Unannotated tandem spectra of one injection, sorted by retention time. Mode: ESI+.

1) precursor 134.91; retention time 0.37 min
134.99 20
116.75 14
106.86 100
96.91 4
90.97 7
88.85 3
88.23 12
44.66 24
42.61 8

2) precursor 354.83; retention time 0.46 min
354.76 50
337.99 9
301.83 10
284.56 100
268.77 30
267.00 11
266.32 4

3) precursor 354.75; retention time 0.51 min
354.76 26
296.76 6
284.56 100
269.02 4
266.93 19

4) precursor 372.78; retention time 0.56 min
373.04 11
356.73 55
355.77 100
354.81 5
267.94 4

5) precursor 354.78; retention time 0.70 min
354.62 37
284.81 100
284.12 32
269.06 5
266.77 55

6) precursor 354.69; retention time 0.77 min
354.75 13
301.40 10
298.48 3
284.48 100
269.10 8
266.90 33

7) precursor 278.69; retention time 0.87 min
250.82 5
249.48 12
235.57 10
204.52 100
149.41 5
148.80 73

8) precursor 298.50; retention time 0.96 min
281.79 100
202.78 5
174.79 9
125.32 5

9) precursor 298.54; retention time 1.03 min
297.02 38
281.74 100
281.09 61
112.13 28

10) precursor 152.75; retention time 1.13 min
152.68 6
134.87 100
124.54 33
120.60 13
109.96 5
108.66 20
106.94 31
97.22 8
94.82 27
92.96 6
82.78 12
66.78 6

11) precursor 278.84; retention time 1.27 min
249.69 13
222.77 5
204.52 100
203.74 19
148.86 36

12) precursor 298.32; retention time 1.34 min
298.60 7
282.54 5
281.64 100
194.40 9
180.54 17

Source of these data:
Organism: Pseudomonas aeruginosa
Instrument: LCQ Advantage
Strain: PA14
Treatment: untreated
Dataset: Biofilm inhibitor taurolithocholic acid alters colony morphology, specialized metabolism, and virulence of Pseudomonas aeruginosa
